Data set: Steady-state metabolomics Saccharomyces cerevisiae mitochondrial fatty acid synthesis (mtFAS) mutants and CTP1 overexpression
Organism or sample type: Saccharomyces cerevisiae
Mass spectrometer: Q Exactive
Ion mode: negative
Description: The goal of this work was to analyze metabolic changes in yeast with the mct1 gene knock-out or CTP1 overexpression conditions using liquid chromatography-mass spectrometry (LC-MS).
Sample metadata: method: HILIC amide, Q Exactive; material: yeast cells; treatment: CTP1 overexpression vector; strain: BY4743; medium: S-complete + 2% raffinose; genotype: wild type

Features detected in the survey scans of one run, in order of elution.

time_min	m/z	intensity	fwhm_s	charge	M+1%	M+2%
11.94	161.046	3.8e6	12	-	-	-
11.96	194.937	2.8e6	3	-	-	-
11.98	194.934	2.6e6	4	-	-	-
11.98	128.040	4.0e6	3	-	-	-
11.99	606.074	4.2e6	12	-	-	-
11.99	79.957	1.0e7	4	-	-	-
12.00	97.961	8.4e6	2	-	-	-
12.01	341.109	3.9e6	12	1	18	-
12.05	194.937	3.5e6	4	-	-	-
12.05	776.576	1.6e7	22	-	-	-
12.06	401.130	3.4e6	11	1	16	-
12.07	128.040	4.0e6	7	-	-	-
12.08	778.574	1.1e7	21	1	6	28
12.11	644.647	5.0e6	22	-	-	-
12.12	97.960	1.0e7	6	-	-	-
12.12	128.040	3.8e6	9	-	-	-
12.13	546.680	2.3e6	12	-	-	-
12.14	194.937	5.9e6	4	-	-	-
12.15	233.883	5.1e6	23	-	-	-
12.15	272.837	3.4e6	22	-	-	-
12.15	620.595	2.3e6	7	-	-	-
12.16	716.565	3.3e6	12	-	-	-
12.17	408.759	1.0e7	20	-	-	-
12.17	446.715	8.5e6	17	-	-	-
12.17	678.608	7.6e6	16	-	-	-
12.17	484.671	4.7e6	13	-	-	-
12.17	406.772	4.5e6	16	-	-	-
12.17	814.532	2.4e6	12	-	-	-
12.17	332.867	2.3e6	28	-	-	-
12.17	505.729	2.3e6	21	-	-	-
12.17	482.674	8.8e6	18	-	-	-
12.17	914.497	4.2e6	18	-	-	-
12.17	718.563	2.3e6	8	-	-	-
12.18	310.792	1.1e7	16	-	-	-
12.18	330.870	1.0e7	28	-	-	-
12.18	194.938	5.7e6	5	-	-	-
12.18	680.606	5.0e6	15	-	-	-
12.19	544.683	1.0e7	13	-	-	-
12.19	580.641	8.1e6	13	-	-	-
12.19	618.597	3.8e6	12	-	-	-
